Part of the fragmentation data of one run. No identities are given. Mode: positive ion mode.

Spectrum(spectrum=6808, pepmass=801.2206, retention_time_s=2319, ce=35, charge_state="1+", mass_to_charge=[258.0559, 286.0603, 301.0962], ab=[2, 9, 100])

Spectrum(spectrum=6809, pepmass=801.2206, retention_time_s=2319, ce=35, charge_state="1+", mass_to_charge=[258.0833, 286.1261, 287.2314, 301.0932, 302.1543], ab=[2, 10, 3, 100, 29])

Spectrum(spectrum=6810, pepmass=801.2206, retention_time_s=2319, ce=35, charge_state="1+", mass_to_charge=[258.1083, 286.0535, 287.1245, 301.1202, 302.0923, 303.1310], ab=[2, 10, 6, 100, 71, 7])

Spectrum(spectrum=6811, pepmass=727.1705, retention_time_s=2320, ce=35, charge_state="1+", mass_to_charge=[302.1029, 317.1248, 359.2455, 461.2327, 479.2129, 547.1204, 564.6378, 565.2696, 708.4138, 709.3118], ab=[3, 91, 7, 3, 100, 6, 4, 8, 3, 4])

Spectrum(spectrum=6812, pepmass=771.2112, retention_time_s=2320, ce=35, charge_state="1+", mass_to_charge=[229.0852, 257.0070, 258.1752, 268.0684, 286.1289, 301.0837], ab=[4, 2, 6, 3, 14, 100])

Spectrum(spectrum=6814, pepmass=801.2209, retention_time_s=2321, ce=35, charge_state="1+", mass_to_charge=[286.1544, 301.1128], ab=[9, 100])

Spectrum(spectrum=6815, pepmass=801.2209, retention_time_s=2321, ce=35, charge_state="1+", mass_to_charge=[258.0999, 286.0847, 301.1479, 302.1013], ab=[2, 8, 100, 17])

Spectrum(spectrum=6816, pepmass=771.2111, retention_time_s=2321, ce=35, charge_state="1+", mass_to_charge=[229.0826, 230.1588, 257.0818, 258.0352, 268.0018, 286.1032, 301.1179], ab=[4, 2, 3, 6, 2, 15, 100])

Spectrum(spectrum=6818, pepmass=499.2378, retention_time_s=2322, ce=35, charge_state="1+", mass_to_charge=[161.0031, 301.1959, 318.9899, 320.8663, 323.0720, 331.2458, 335.2050, 337.2396, 338.9379, 455.4154, 463.1245, 480.2415, 481.2900, 490.4516], ab=[49, 22, 26, 64, 20, 25, 38, 19, 32, 23, 27, 32, 100, 16])

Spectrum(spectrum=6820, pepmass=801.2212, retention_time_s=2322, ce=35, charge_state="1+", mass_to_charge=[258.1055, 286.2236, 301.1434], ab=[2, 8, 100])

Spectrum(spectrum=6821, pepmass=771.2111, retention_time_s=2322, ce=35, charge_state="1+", mass_to_charge=[229.1307, 230.1543, 257.0334, 258.1467, 268.0428, 286.1675, 301.0859], ab=[3, 2, 2, 6, 3, 12, 100])

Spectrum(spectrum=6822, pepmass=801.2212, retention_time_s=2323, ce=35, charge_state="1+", mass_to_charge=[258.1718, 286.0651, 301.1070, 302.1134], ab=[2, 9, 100, 16])

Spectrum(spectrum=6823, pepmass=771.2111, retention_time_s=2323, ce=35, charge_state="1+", mass_to_charge=[229.0550, 230.0566, 257.0582, 258.0745, 268.1276, 286.0862, 301.1172, 302.1245], ab=[4, 3, 3, 7, 3, 18, 100, 18])

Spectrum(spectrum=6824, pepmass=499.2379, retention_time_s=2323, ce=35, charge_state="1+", mass_to_charge=[161.0166, 319.1060, 320.9249, 322.9265, 331.3040, 333.2714, 335.1897, 337.0797, 338.8270, 454.4558, 455.4740, 463.2822, 480.4429, 481.2459], ab=[48, 34, 40, 37, 20, 21, 35, 12, 48, 12, 12, 25, 47, 100])

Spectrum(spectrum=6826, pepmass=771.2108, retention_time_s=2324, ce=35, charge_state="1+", mass_to_charge=[229.0646, 257.0656, 258.1158, 268.1349, 286.0704, 301.1199], ab=[3, 3, 5, 3, 12, 100])

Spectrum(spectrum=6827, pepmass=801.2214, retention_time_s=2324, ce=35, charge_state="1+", mass_to_charge=[286.1664, 301.0912], ab=[11, 100])

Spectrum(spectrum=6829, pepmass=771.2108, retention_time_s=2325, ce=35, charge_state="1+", mass_to_charge=[229.1021, 230.1505, 257.1242, 258.1087, 268.0678, 286.0908, 301.1157, 302.1334], ab=[4, 3, 3, 8, 3, 18, 100, 14])

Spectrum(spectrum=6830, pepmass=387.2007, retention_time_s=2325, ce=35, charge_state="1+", mass_to_charge=[149.0668, 161.0553, 162.9557, 165.0896, 189.1393, 207.0596, 213.1188, 225.0626, 267.1539, 315.6892, 329.7976, 351.1260, 367.8264, 368.9240], ab=[10, 4, 3, 4, 11, 100, 3, 32, 2, 2, 6, 4, 5, 58])

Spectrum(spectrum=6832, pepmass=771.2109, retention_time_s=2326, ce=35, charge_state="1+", mass_to_charge=[229.0503, 230.1960, 257.0297, 258.1270, 268.0401, 286.0983, 301.1121], ab=[4, 2, 3, 6, 4, 12, 100])

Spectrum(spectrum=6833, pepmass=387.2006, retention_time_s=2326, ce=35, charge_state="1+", mass_to_charge=[147.1147, 149.0251, 161.1717, 165.1832, 189.1393, 207.0365, 213.2209, 225.0652, 267.0266, 329.8377, 351.1705, 367.7328, 368.3345, 369.0531], ab=[2, 9, 3, 3, 11, 100, 2, 29, 3, 6, 2, 2, 10, 44])

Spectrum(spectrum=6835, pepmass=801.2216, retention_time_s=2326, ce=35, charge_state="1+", mass_to_charge=[258.1377, 286.1037, 301.1080], ab=[2, 9, 100])

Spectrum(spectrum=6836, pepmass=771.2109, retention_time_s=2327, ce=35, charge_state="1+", mass_to_charge=[228.9817, 230.1538, 257.1222, 258.0632, 268.0560, 286.0212, 301.1074, 302.1499], ab=[3, 2, 3, 7, 3, 20, 100, 13])

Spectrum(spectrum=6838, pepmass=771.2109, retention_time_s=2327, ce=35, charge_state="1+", mass_to_charge=[228.9795, 230.0435, 257.1113, 258.1123, 268.0668, 286.1884, 301.1046], ab=[4, 2, 3, 5, 3, 13, 100])

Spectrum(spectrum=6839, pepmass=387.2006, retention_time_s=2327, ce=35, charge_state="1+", mass_to_charge=[149.0779, 161.0408, 165.1254, 189.0683, 207.0625, 213.1442, 225.0974, 315.6567, 368.8425], ab=[10, 5, 3, 10, 100, 3, 23, 2, 43])

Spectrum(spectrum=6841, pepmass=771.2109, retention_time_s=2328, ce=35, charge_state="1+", mass_to_charge=[229.0542, 230.0403, 257.0184, 258.1454, 268.0482, 286.0935, 301.0843, 302.1281], ab=[4, 3, 3, 8, 4, 18, 100, 14])

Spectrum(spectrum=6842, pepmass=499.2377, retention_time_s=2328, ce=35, mass_to_charge=[143.1685, 160.8726, 162.9628, 318.9916, 320.8444, 335.0472, 336.1537, 338.0271, 338.8609, 454.1598, 463.1995, 480.5318, 481.2924, 484.7138], ab=[13, 76, 14, 25, 63, 63, 19, 19, 70, 24, 35, 25, 100, 19])

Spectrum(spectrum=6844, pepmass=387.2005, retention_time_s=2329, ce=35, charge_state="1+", mass_to_charge=[149.1205, 161.0115, 165.0517, 189.1204, 207.1351, 213.1338, 224.8361, 315.8271, 329.7467, 367.8622, 368.9340], ab=[10, 4, 3, 13, 100, 4, 32, 3, 5, 2, 43])

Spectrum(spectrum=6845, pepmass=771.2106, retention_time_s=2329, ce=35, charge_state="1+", mass_to_charge=[229.0843, 230.0619, 257.0204, 258.1395, 268.0351, 286.0874, 301.0636], ab=[3, 2, 2, 6, 4, 13, 100])

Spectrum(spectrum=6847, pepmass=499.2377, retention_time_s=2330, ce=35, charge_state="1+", mass_to_charge=[160.8793, 162.9348, 319.0704, 320.9309, 322.7708, 335.2707, 337.0382, 338.8850, 439.1794, 454.3871, 455.2379, 463.3495, 480.4867, 481.2689], ab=[71, 14, 25, 76, 39, 45, 23, 58, 12, 11, 25, 33, 46, 100])

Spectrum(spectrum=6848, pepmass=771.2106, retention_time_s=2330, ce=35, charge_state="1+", mass_to_charge=[229.0702, 230.0605, 257.1000, 258.0907, 268.1789, 286.0187, 301.0751, 302.0937], ab=[4, 3, 3, 8, 3, 19, 100, 19])

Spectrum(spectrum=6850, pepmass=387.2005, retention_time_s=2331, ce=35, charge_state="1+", mass_to_charge=[147.1267, 149.1194, 161.1187, 162.9301, 165.1472, 189.1464, 207.0446, 213.1831, 224.8462, 315.8777, 329.7589, 367.6920, 368.8329], ab=[3, 10, 5, 2, 3, 13, 100, 3, 30, 2, 5, 3, 41])

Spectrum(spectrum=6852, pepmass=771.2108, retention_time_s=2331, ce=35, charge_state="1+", mass_to_charge=[229.0607, 257.0766, 258.1215, 268.0892, 285.3226, 286.1629, 301.0888], ab=[4, 2, 6, 3, 2, 14, 100])

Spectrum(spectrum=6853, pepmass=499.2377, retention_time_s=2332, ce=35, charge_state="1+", mass_to_charge=[145.1086, 161.0090, 319.0872, 320.9663, 322.8743, 335.1808, 336.7729, 338.9047, 437.2217, 455.2272, 463.4688, 467.6868, 480.2403, 481.3313], ab=[8, 42, 27, 37, 24, 14, 15, 46, 8, 12, 16, 10, 23, 100])

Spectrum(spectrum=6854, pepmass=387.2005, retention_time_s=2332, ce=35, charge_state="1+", mass_to_charge=[116.1352, 207.0794, 208.1487, 213.1508, 224.8811, 225.9537, 315.8082, 329.8830, 343.3087, 362.7653, 369.3035, 370.2948, 378.6649, 379.2922], ab=[13, 23, 15, 46, 10, 15, 31, 100, 8, 12, 10, 29, 10, 10])

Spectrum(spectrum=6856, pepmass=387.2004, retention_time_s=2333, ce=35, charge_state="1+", mass_to_charge=[119.0492, 149.0261, 161.0298, 162.9535, 165.0712, 189.0823, 207.0589, 224.9561, 329.6714, 368.8691], ab=[2, 10, 4, 3, 2, 10, 100, 23, 3, 42])

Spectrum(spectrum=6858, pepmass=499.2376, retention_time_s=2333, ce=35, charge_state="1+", mass_to_charge=[143.0274, 160.8712, 162.8965, 193.0777, 319.2185, 320.9030, 322.7447, 335.1681, 338.8974, 440.0111, 463.4636, 480.5782, 481.3670, 490.9076], ab=[15, 22, 12, 9, 10, 43, 27, 28, 37, 9, 18, 40, 100, 10])

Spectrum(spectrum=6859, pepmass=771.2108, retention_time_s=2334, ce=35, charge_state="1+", mass_to_charge=[229.0291, 230.0681, 257.0373, 258.0637, 268.1207, 286.1367, 301.0977], ab=[3, 2, 3, 6, 3, 13, 100])

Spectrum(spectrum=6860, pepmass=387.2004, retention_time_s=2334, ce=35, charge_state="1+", mass_to_charge=[116.1188, 207.1494, 208.1365, 213.1877, 214.1202, 224.7883, 226.0434, 276.2238, 315.9539, 329.8155, 330.7678, 362.9940, 368.9984, 370.0558], ab=[11, 24, 18, 45, 9, 10, 5, 7, 38, 100, 5, 6, 38, 24])

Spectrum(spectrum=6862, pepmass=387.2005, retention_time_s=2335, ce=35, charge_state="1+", mass_to_charge=[147.1265, 149.1303, 161.0964, 163.0942, 165.1171, 189.1385, 207.0118, 224.8313, 329.7524, 368.8857], ab=[2, 9, 5, 2, 2, 12, 100, 32, 3, 43])

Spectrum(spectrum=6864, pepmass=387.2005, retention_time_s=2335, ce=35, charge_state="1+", mass_to_charge=[116.0677, 207.0539, 208.1735, 213.1821, 214.1999, 224.8731, 276.0911, 315.6601, 316.3218, 329.9018, 352.3577, 369.3183, 370.2277, 378.1612], ab=[17, 41, 15, 46, 8, 18, 9, 25, 19, 100, 9, 31, 19, 10])

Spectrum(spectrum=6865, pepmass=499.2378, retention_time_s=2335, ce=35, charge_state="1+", mass_to_charge=[143.1858, 319.0963, 320.3746, 321.0258, 322.8951, 333.3030, 335.1866, 338.7721, 439.9674, 455.3284, 462.4882, 463.3608, 481.0456, 482.1212], ab=[22, 15, 13, 46, 17, 11, 53, 37, 10, 14, 9, 22, 100, 8])

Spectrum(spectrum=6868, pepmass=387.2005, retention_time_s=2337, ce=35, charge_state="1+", mass_to_charge=[149.0495, 161.0791, 162.9808, 189.1568, 207.0582, 224.7914, 329.7207, 368.0268, 368.9686], ab=[9, 5, 3, 11, 100, 31, 2, 5, 38])

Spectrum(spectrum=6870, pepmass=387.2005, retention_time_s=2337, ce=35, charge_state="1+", mass_to_charge=[115.9734, 120.0472, 206.9491, 208.1539, 213.1741, 222.2348, 224.8812, 276.2598, 315.7647, 329.9013, 356.6768, 362.4437, 368.7446, 370.0592], ab=[11, 5, 14, 16, 49, 4, 4, 3, 27, 100, 6, 11, 7, 23])

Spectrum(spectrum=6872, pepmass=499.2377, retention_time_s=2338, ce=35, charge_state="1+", mass_to_charge=[143.0343, 162.8374, 289.1131, 319.0310, 320.9704, 322.0482, 323.0121, 333.3021, 335.1705, 338.9689, 350.8627, 463.2970, 480.2319, 481.2278], ab=[18, 19, 14, 31, 47, 10, 18, 13, 27, 28, 9, 37, 13, 100])

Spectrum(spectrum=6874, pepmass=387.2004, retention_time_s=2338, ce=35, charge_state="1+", mass_to_charge=[119.0654, 149.0826, 161.0546, 163.0465, 189.1635, 207.0265, 213.2440, 225.0294, 329.6782, 368.1159, 368.9235], ab=[2, 8, 3, 3, 10, 100, 3, 20, 5, 6, 35])

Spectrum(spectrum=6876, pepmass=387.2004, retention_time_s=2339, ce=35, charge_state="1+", mass_to_charge=[116.0780, 206.9612, 208.0796, 213.1614, 224.9436, 225.9374, 306.2232, 315.6853, 316.3221, 329.8698, 330.7890, 362.7176, 370.3186, 378.8397], ab=[11, 38, 65, 47, 21, 24, 10, 17, 16, 100, 9, 11, 54, 18])

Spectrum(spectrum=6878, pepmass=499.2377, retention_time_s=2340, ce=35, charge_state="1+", mass_to_charge=[142.9682, 160.9375, 162.8881, 319.2067, 320.8480, 322.9762, 335.2045, 337.1797, 339.1715, 455.2222, 462.3448, 463.2068, 481.2984, 487.1648], ab=[20, 16, 10, 18, 39, 25, 63, 15, 28, 15, 10, 27, 100, 9])

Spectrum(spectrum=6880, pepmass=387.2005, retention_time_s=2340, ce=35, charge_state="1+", mass_to_charge=[148.9939, 161.1096, 163.0196, 165.1742, 189.0766, 207.0657, 213.1147, 224.8559, 329.6897, 368.1677, 369.1137], ab=[8, 6, 3, 2, 12, 100, 4, 24, 5, 15, 30])

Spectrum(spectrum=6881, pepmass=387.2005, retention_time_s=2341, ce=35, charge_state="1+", mass_to_charge=[115.8949, 119.9812, 207.0773, 208.1506, 213.2038, 214.1562, 225.0358, 225.9780, 300.2169, 303.8058, 306.6656, 329.9636, 369.8268, 370.4340], ab=[15, 14, 45, 65, 61, 11, 10, 17, 8, 8, 13, 100, 47, 20])

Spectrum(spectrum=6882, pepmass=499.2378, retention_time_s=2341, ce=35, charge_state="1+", mass_to_charge=[143.0116, 160.9071, 319.1006, 321.2981, 323.2194, 333.2234, 335.0988, 337.0057, 338.9337, 351.1768, 455.1433, 463.3023, 480.4764, 481.2480], ab=[10, 21, 12, 8, 15, 12, 31, 11, 29, 6, 9, 34, 18, 100])

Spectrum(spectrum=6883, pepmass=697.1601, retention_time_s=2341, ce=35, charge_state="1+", mass_to_charge=[287.1130, 317.1505, 328.9996, 403.1122, 449.0548, 508.0711, 512.4750, 521.4373, 535.2011, 565.1846, 632.3793, 665.3981, 678.0510, 679.2609], ab=[78, 23, 11, 8, 43, 13, 7, 12, 100, 66, 7, 33, 11, 50])

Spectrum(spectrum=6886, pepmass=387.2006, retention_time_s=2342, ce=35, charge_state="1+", mass_to_charge=[147.1006, 149.0426, 161.0625, 162.9653, 165.1012, 189.1263, 207.0553, 213.0997, 224.2104, 224.9903, 315.7886, 329.7249, 367.8639, 368.9124], ab=[2, 9, 5, 3, 3, 11, 100, 5, 4, 27, 4, 6, 3, 41])

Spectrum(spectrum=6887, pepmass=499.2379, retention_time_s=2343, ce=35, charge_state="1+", mass_to_charge=[142.9561, 160.9598, 319.0645, 320.8157, 322.8061, 333.1987, 335.0793, 338.8753, 413.1902, 440.1269, 445.3440, 455.2358, 463.2131, 481.3267], ab=[20, 42, 32, 47, 33, 12, 59, 43, 8, 9, 8, 11, 41, 100])

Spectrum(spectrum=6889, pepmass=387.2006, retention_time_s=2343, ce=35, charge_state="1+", mass_to_charge=[115.9968, 208.2170, 213.1220, 214.1786, 222.0952, 276.1379, 288.0338, 303.7246, 316.1378, 316.8702, 330.3044, 344.2625, 369.6800, 370.3256], ab=[9, 9, 37, 13, 18, 11, 12, 19, 20, 14, 100, 12, 10, 33])

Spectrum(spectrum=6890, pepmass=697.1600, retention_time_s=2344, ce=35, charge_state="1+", mass_to_charge=[287.0597, 317.1573, 449.1473, 477.4130, 521.3794, 535.1533, 565.1565, 609.3262, 621.7037, 624.3043, 647.1267, 665.4767, 678.5083, 679.5859], ab=[96, 24, 40, 20, 38, 88, 100, 11, 14, 15, 12, 50, 52, 41])

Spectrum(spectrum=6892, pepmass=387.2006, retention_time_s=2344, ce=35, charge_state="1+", mass_to_charge=[119.0290, 146.9913, 149.0964, 161.1444, 163.0977, 165.0316, 189.1674, 207.0278, 213.1251, 224.2404, 224.9063, 329.7866, 367.3317, 369.2351], ab=[2, 2, 9, 6, 3, 3, 11, 100, 6, 4, 25, 8, 3, 13])

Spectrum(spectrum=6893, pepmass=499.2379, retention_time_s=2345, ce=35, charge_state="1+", mass_to_charge=[143.0315, 160.8730, 318.6752, 319.2819, 320.7081, 322.1418, 322.9402, 335.1261, 337.1419, 338.9170, 455.2719, 463.2437, 480.5440, 481.3712], ab=[14, 34, 7, 9, 42, 9, 26, 57, 17, 46, 8, 29, 15, 100])

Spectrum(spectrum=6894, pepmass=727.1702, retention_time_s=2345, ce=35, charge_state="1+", mass_to_charge=[317.1666, 359.1520, 460.2853, 461.3024, 479.1141, 547.4121, 551.1532, 565.2139, 595.3206, 639.5057, 673.6584, 683.4047, 708.4651, 709.4169], ab=[100, 10, 3, 5, 81, 4, 3, 44, 3, 3, 4, 9, 7, 8])

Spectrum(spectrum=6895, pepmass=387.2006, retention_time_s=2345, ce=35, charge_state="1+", mass_to_charge=[115.8820, 213.0770, 214.1673, 222.2736, 224.1916, 315.6742, 330.0375, 330.7873, 344.2231, 362.8464, 370.1033, 372.1333, 373.9301, 378.9461], ab=[10, 30, 14, 11, 7, 14, 100, 9, 12, 12, 61, 9, 6, 17])

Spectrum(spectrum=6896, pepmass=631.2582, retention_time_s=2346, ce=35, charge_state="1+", mass_to_charge=[182.1816, 314.1582, 455.4185, 468.2843, 469.3511, 498.2088, 499.3004, 570.2935, 584.5878, 585.9373, 587.2971, 612.6021, 613.3984, 614.1806], ab=[31, 25, 94, 30, 16, 100, 33, 24, 23, 20, 16, 25, 40, 42])

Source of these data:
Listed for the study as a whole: Petroselinum crispum, blank sample
Acquired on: LTQ-FT (Thermo Fisher Scientific)
Sample: cultivar: Paramount; organism: Petroselinum crispum; treatment: cultivation shelf grown, 34S labeled
Study: LC-MS analysis of parsley
Accession: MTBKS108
